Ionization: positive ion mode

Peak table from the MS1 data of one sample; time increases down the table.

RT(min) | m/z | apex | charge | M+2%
9.83 | 117.932 | 1.4e1 | - | -
9.83 | 1178.883 | 2.0e1 | - | -
9.83 | 954.478 | 1.8e1 | - | -
9.83 | 1190.870 | 1.5e1 | - | -
9.83 | 948.269 | 1.2e1 | - | -
9.84 | 1179.373 | 5.8e1 | 2 | -
9.84 | 943.694 | 4.5e1 | - | -
9.84 | 1191.872 | 3.1e1 | - | -
9.84 | 944.296 | 2.8e1 | - | -
9.84 | 1183.368 | 1.6e1 | - | -
9.84 | 140.998 | 1.4e1 | - | -
9.85 | 943.898 | 4.5e1 | 1 | -
9.85 | 1179.118 | 4.2e1 | - | -
9.85 | 1191.109 | 3.4e1 | 2 | -
9.85 | 953.076 | 3.0e1 | 1 | -
9.85 | 947.683 | 2.5e1 | - | -
9.85 | 145.936 | 2.2e1 | - | -
9.85 | 1184.123 | 1.2e1 | - | -
9.86 | 944.091 | 2.4e1 | - | -
9.87 | 159.966 | 2.0e1 | - | -
9.87 | 157.999 | 1.2e1 | - | -
9.89 | 111.514 | 1.6e1 | - | -
9.89 | 183.078 | 4.8e1 | - | -
9.89 | 169.976 | 1.6e1 | - | -
9.90 | 953.288 | 1.8e1 | - | -
9.94 | 101.071 | 1.2e1 | - | -
9.94 | 115.963 | 2.2e1 | - | -
9.94 | 114.971 | 1.5e1 | - | -
9.97 | 139.986 | 3.1e1 | - | -
9.97 | 157.079 | 1.2e1 | - | -
9.98 | 113.012 | 1.2e1 | - | -
10.00 | 241.882 | 2.4e1 | - | -
10.01 | 141.960 | 5.8e1 | - | -
10.02 | 110.018 | 2.5e1 | - | -
10.03 | 143.957 | 3.0e1 | - | -
10.03 | 112.515 | 1.4e1 | - | -
10.05 | 111.981 | 2.0e1 | - | -
10.06 | 111.518 | 2.3e1 | - | -
10.09 | 437.192 | 4.8e1 | - | -
10.09 | 115.963 | 2.5e1 | - | -
10.11 | 415.211 | 7.8e1 | - | -
10.11 | 186.960 | 5.0e1 | - | -
10.11 | 139.986 | 3.1e1 | - | -
10.11 | 438.190 | 1.6e1 | - | -
10.11 | 460.265 | 5.1e1 | - | -
10.11 | 141.957 | 4.9e1 | - | -
10.11 | 461.252 | 2.0e1 | - | -
10.11 | 119.088 | 1.4e1 | - | -
10.12 | 128.950 | 5.6e1 | - | -
10.12 | 112.956 | 1.6e1 | - | -
10.12 | 140.988 | 1.6e1 | - | -
10.13 | 184.983 | 2.2e1 | - | -
10.13 | 100.010 | 1.2e1 | - | -
10.14 | 159.963 | 1.7e1 | - | -
10.14 | 157.999 | 1.3e1 | - | -
10.17 | 318.296 | 2.3e1 | - | -
10.20 | 138.976 | 1.4e1 | - | -
10.21 | 111.978 | 2.0e1 | - | -
10.21 | 158.006 | 1.2e1 | - | -
10.22 | 113.018 | 1.2e1 | - | -
10.25 | 337.233 | 2.7e1 | - | -
10.25 | 115.963 | 2.2e1 | - | -
10.27 | 143.957 | 2.2e1 | - | -
10.28 | 346.295 | 1.6e1 | - | -
10.28 | 101.075 | 1.5e1 | - | -
10.29 | 1032.528 | 1.4e1 | - | -
10.30 | 694.382 | 3.0e1 | - | -
10.30 | 139.986 | 2.9e1 | - | -
10.31 | 111.976 | 1.6e1 | - | -
10.31 | 143.952 | 1.6e1 | - | -
10.33 | 128.951 | 5.4e1 | - | -
10.34 | 145.963 | 1.3e1 | - | -
10.35 | 366.140 | 1.9e1 | - | -
10.35 | 368.138 | 1.8e1 | - | -
10.36 | 730.274 | 5.1e1 | 1 | -
10.36 | 112.956 | 1.6e1 | - | -
10.37 | 497.302 | 4.4e1 | - | -
10.37 | 110.016 | 3.4e1 | - | -
10.38 | 694.395 | 4.8e1 | - | -
10.38 | 367.137 | 3.7e1 | - | -
10.38 | 695.384 | 1.9e1 | - | -
10.38 | 111.520 | 2.1e1 | - | -
10.39 | 258.884 | 1.3e1 | - | -
10.41 | 111.980 | 1.9e1 | - | -
10.42 | 184.983 | 2.9e1 | - | -
10.43 | 115.965 | 2.1e1 | - | -
10.44 | 128.949 | 5.2e1 | - | -
10.46 | 113.962 | 6.1e1 | - | -
10.46 | 141.957 | 4.2e1 | - | -
10.46 | 113.010 | 1.3e1 | - | -
10.47 | 139.986 | 3.1e1 | - | -
10.49 | 186.958 | 4.3e1 | - | -
10.49 | 117.954 | 1.3e1 | - | -
10.50 | 476.267 | 6.1e1 | - | -
10.51 | 111.516 | 2.6e1 | - | -
10.52 | 130.963 | 3.2e1 | - | -
10.52 | 115.963 | 2.6e1 | - | -
10.53 | 140.998 | 1.6e1 | - | -
10.55 | 367.137 | 4.6e1 | - | -
10.56 | 569.233 | 1.9e1 | - | -
